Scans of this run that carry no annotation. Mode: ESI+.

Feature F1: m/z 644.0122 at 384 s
644.016	7
642.412	31
641.595	16
641.410	91
640.586	12
640.405	7
523.461	6
369.255	6
313.188	8
312.288	10
311.285	25
284.253	34
283.252	100
256.219	9
255.217	29
225.208	5
95.055	5

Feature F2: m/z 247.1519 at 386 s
172.091	4
165.090	8
154.051	11
148.062	26
125.065	6
124.061	100
120.054	18
107.035	4
103.026	5
83.029	6
70.032	6

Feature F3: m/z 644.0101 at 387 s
644.008	6
642.416	21
641.594	6
641.408	54
640.590	15
312.290	10
311.286	31
284.254	31
283.250	100
256.222	10
255.219	29
145.023	6
95.056	7

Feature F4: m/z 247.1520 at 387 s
245.114	3
172.090	5
165.094	10
154.050	16
149.063	7
148.064	29
125.063	9
124.061	100
120.054	17
107.033	7
98.030	13
91.028	3

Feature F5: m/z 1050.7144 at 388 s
1050.711	72
937.628	16
709.509	15
700.469	29
699.466	100
596.427	30
568.369	17
483.341	18
465.328	17
456.288	14
455.281	44
370.252	19
352.239	21
342.193	33
245.173	14
227.161	24
199.163	13
86.066	13

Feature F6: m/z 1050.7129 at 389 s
1050.714	98
1032.705	15
937.631	19
700.468	37
699.466	100
681.456	15
597.432	14
596.427	40
568.370	17
484.345	16
483.339	25
465.325	25
456.284	19
455.282	72
370.251	17
352.239	22
342.194	36
227.158	36

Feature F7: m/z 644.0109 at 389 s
644.013	8
642.411	24
641.590	22
641.408	42
640.594	13
545.446	7
523.470	6
312.286	5
311.284	19
307.075	4
284.255	35
283.251	100
256.225	12
255.217	42
253.086	5
109.071	5

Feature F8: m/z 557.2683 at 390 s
557.269	100
555.437	2
555.331	2
554.518	2
554.326	2
360.188	2
311.284	2
283.255	1
263.124	3
223.050	2

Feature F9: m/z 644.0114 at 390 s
644.013	6
642.408	10
641.593	13
641.404	25
641.346	5
640.590	16
523.470	4
312.284	5
311.284	25
285.259	5
284.252	22
283.253	100
256.223	11
255.281	3
255.216	36

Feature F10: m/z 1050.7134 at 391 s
1050.714	100
937.628	29
709.511	28
700.471	42
699.467	96
596.424	37
578.409	23
568.367	23
483.342	45
465.328	26
456.286	22
455.282	61
370.250	22
352.245	24
342.191	34
245.173	19
227.158	28
199.164	21

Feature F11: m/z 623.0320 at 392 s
623.032	99
558.015	34
541.006	10
540.004	100
477.986	35
475.989	21
457.980	5
455.983	18
415.966	12
413.971	15
393.964	21
373.957	5
353.948	5
351.950	8
331.944	11
289.930	7

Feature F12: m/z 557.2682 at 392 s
557.266	100
555.513	2
555.423	4
555.342	2
555.279	2
554.509	3
554.336	3
360.182	5
283.252	2
263.126	5
245.092	3
225.032	2

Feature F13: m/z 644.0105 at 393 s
644.007	10
642.432	9
641.590	20
641.402	16
640.595	18
545.469	5
545.432	5
523.475	7
437.195	4
312.288	9
311.284	30
284.254	43
283.252	100
255.217	51
237.094	6

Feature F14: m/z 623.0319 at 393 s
623.031	99
558.015	32
541.006	10
540.005	100
477.987	37
475.990	21
457.980	5
455.982	16
415.966	13
413.971	12
393.963	20
351.950	8
331.944	9
289.932	6

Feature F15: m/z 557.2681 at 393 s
557.269	100
555.421	6
554.333	3
360.182	2
311.291	2
298.268	2
283.249	3
263.128	4
229.139	3

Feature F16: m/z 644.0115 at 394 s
644.007	12
642.419	12
641.590	14
641.411	10
640.592	17
524.468	4
523.467	13
437.188	4
312.287	13
311.284	33
285.259	4
284.253	36
283.251	100
256.218	7
255.216	29
120.938	4

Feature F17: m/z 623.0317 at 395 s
623.032	100
558.015	32
541.007	8
540.004	99
477.985	38
475.990	21
457.979	5
455.982	19
415.967	12
413.971	13
395.959	6
393.964	19
373.956	5
351.951	9
331.944	10
289.931	6
287.934	4

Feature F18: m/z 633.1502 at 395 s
633.150	100
439.375	2
373.087	2
361.017	3
358.060	2
357.060	7
356.062	3
355.060	4
301.049	3
300.052	1
299.050	2
286.994	3
284.999	1
227.026	1
225.030	2
223.048	3
194.984	6
73.015	1

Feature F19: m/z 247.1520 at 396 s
172.097	3
165.093	7
154.051	7
149.066	5
148.065	19
125.065	5
124.061	100
120.053	12
107.032	7
98.030	7
83.027	3

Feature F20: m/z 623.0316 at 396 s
623.031	99
620.911	6
620.410	11
558.015	32
541.007	10
540.004	100
477.985	38
475.990	22
457.979	7
455.981	17
415.967	14
413.971	15
393.963	22
351.951	9
331.944	10
290.916	5
289.932	8
125.966	5

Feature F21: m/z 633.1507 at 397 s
633.150	100
631.477	2
631.383	2
439.375	3
361.019	3
358.057	3
357.060	12
356.064	2
355.063	3
333.192	3
301.049	4
299.053	4
283.032	3
225.037	4
224.050	3
223.046	5
194.985	19
73.014	3

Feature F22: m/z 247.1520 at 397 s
172.092	4
165.092	9
154.052	17
148.065	21
125.065	7
124.061	100
120.054	18
107.032	5
103.025	4
98.031	5
83.031	5
70.034	4

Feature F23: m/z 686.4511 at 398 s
686.449	100
684.639	2
684.435	2
683.635	2
683.373	2
549.478	2
517.427	2
495.437	12
297.267	1
269.124	2
243.116	1
209.064	2
194.985	32
188.081	2
166.069	3
163.984	1
144.055	2
97.075	1

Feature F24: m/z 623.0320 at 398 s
623.032	99
621.414	8
620.912	25
620.411	34
558.016	33
541.006	11
540.004	100
477.985	41
475.989	21
457.981	7
455.983	23
415.965	13
413.973	14
393.964	23
353.948	5
351.950	8
331.943	11
289.930	7

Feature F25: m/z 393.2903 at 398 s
393.289	100
391.271	14
391.199	3
359.161	3
279.145	4
149.000	4

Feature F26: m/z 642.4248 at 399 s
642.425	100
640.586	12
639.398	1
545.458	1
524.475	1
523.472	2
312.290	1
311.286	5
284.253	3
283.251	20
256.223	2
255.219	5
188.083	1
177.095	1
166.069	1
144.053	1
133.062	1
89.029	1

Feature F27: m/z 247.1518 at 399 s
189.098	3
172.096	3
165.089	5
154.053	8
148.063	30
125.064	7
124.061	100
120.054	19
107.031	6
103.028	4
98.031	3
70.033	3

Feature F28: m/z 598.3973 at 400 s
598.397	100
596.591	2
596.485	1
595.328	1
557.272	1
421.229	1
393.285	1
312.314	1
188.087	1
177.091	1
166.070	1
144.053	1
133.062	2
89.029	1

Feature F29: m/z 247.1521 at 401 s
217.115	3
187.080	3
172.088	3
165.093	6
154.051	11
149.066	3
148.063	21
125.064	8
124.061	100
120.054	14
107.032	4
103.025	3
98.032	4
83.029	5

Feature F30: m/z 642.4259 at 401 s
642.424	100
640.588	17
564.463	1
546.453	1
545.450	2
524.471	1
523.472	4
419.219	1
312.284	2
311.284	11
284.253	4
283.250	26
256.220	2
255.219	8
177.090	1
166.068	2
144.054	1
133.062	3

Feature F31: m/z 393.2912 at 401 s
393.291	100
391.278	25
149.000	24

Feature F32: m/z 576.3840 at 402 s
576.383	100
574.365	1
573.442	1
573.382	1
573.286	1
435.218	1
333.175	1
221.123	1
177.091	1
166.069	1
144.055	1
133.061	2
89.030	1

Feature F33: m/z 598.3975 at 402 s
598.396	100
596.593	4
595.296	1
558.269	1
557.262	2
393.290	1
312.314	1
311.285	1
299.249	1
283.252	1
240.069	1
221.120	1
212.071	1
188.082	1
177.092	1
166.070	2
133.060	2
89.032	1

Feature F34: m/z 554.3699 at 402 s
554.369	100
552.784	1
552.609	2
552.504	1
552.384	1
552.278	2
551.631	2
551.500	3
326.193	1
229.139	4
221.122	1
211.128	1
183.131	1
177.094	1
166.069	1
144.055	1
133.061	1
89.030	1

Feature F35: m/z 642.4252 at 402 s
642.423	100
640.589	26
639.356	2
545.447	5
524.475	3
523.472	6
419.211	2
312.288	4
311.283	17
284.253	6
283.251	52
269.234	2
256.224	3
255.218	13
194.984	2
144.052	3
133.062	3
120.940	3

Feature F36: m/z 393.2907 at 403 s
393.290	100
391.278	28
281.159	5
177.057	4
167.012	5
149.000	80
98.953	5

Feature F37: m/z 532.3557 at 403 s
532.356	100
530.412	1
530.336	4
529.407	1
526.291	1
525.289	1
496.299	1
495.297	4
417.249	1
357.183	1
221.126	1
177.092	1
166.066	1
157.078	1
145.080	1
144.054	2
133.060	2
85.070	1

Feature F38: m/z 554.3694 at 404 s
554.370	100
552.781	2
552.605	2
552.502	3
552.281	4
551.627	4
551.500	7
360.180	2
341.264	1
326.194	3
244.113	1
229.140	4
211.128	3
188.082	1
183.131	2
177.091	1
144.053	2
133.059	2

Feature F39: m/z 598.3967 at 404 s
598.397	100
596.590	2
596.371	1
595.304	1
558.268	2
557.267	5
377.209	1
351.190	1
311.278	1
240.072	2
238.054	1
221.120	1
188.080	1
177.092	2
166.068	1
133.060	2
124.059	1
89.029	3

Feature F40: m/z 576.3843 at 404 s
576.383	100
573.421	1
569.308	1
481.259	1
421.237	1
377.201	1
375.188	1
333.177	1
210.098	1
177.092	1
166.068	2
144.054	1
133.062	2
89.029	1

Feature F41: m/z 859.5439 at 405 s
859.543	100
495.294	1

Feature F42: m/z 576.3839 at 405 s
576.384	100
574.445	1
574.367	1
573.436	2
573.274	1
166.070	1
133.060	2
101.043	1
89.029	1

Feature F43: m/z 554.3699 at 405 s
554.370	100
552.782	3
552.619	1
552.499	1
552.372	1
552.280	4
551.632	3
551.504	5
551.328	1
525.289	1
360.181	1
326.197	1
283.252	1
229.139	3
211.124	2
177.092	1
144.052	2
89.029	3

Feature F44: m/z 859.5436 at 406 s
859.543	100
495.294	1
177.093	1
133.058	1
89.029	1

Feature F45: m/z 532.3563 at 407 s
532.356	100
530.428	2
530.331	2
529.369	2
513.306	2
496.298	6
495.297	38
473.308	2
417.247	4
377.206	2
361.190	5
267.102	2
229.138	3
197.109	3
197.059	2
166.068	2
144.053	1
123.015	2

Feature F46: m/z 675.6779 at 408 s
370.261	10
369.256	23
355.240	9
341.224	9
339.336	24
338.332	100
322.310	11
321.304	29
303.292	15
149.110	10
145.026	17
137.108	11
127.014	11
123.090	12
111.089	12
109.001	10
97.071	11
95.056	13

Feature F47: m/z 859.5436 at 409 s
859.543	100
177.093	1

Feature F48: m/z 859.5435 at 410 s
859.543	100
857.519	1
857.204	1
843.619	1
194.983	1
133.062	1

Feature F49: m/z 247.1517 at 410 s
245.116	2
189.095	5
172.091	4
165.091	10
154.052	13
148.064	32
125.064	13
124.061	100
120.054	13
107.033	7
98.031	9
83.030	7
70.031	4

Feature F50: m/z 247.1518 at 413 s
189.094	4
172.092	3
165.093	8
154.052	11
149.070	3
148.064	20
125.065	3
124.062	100
120.055	12
107.032	12
98.031	3
83.028	4

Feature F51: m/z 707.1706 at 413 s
707.170	100
705.458	2
704.454	3
537.484	6
535.478	3
510.454	4
509.454	3
431.086	2
360.021	2
358.062	4
357.059	5
356.062	4
355.062	5
299.247	2
299.051	3
284.997	3
223.047	3
194.984	32

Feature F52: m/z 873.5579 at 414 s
873.558	100
703.446	1
194.985	1

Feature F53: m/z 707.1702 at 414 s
707.171	100
704.457	3
537.486	4
510.457	3
509.452	2
361.020	3
360.021	2
359.021	2
358.058	2
357.061	6
355.062	4
300.052	3
299.049	3
284.996	2
225.029	2
223.048	3
195.987	2
194.985	18

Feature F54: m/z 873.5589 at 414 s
873.559	100
194.983	1

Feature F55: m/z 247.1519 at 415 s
189.094	3
165.090	6
154.050	10
153.045	2
149.062	3
148.064	31
125.063	7
124.061	100
120.054	15
107.033	11
83.032	5

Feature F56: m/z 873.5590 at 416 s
873.559	100

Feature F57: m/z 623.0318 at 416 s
623.032	100
558.015	33
541.008	9
540.003	93
477.985	38
475.990	21
457.975	6
455.983	18
415.966	14
413.971	14
393.963	23
373.955	5
351.951	7
331.944	11
329.949	5
289.932	7
252.072	11
224.074	5

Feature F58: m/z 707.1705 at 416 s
707.170	100
704.459	3
537.485	3
535.468	3
510.456	3
431.080	2
361.017	4
359.020	3
358.060	3
357.057	6
356.063	4
355.062	5
301.048	3
299.055	4
284.996	2
225.043	2
223.047	3
194.984	24

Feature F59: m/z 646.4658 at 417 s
646.466	100
536.347	1
535.340	3
534.339	9
523.470	1
517.316	1
507.435	1
422.206	1
405.185	1
404.202	1
194.985	2

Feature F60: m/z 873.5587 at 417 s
873.559	100

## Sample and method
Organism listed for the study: Skin microbe isolates
MS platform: impact HD
Extract: SPE HLB, 100% MeOH elution
Material: culture extract of skin isolate
Medium: TSB
Setting: human skin isolate
Project: Human Skin Microbiome Isolates
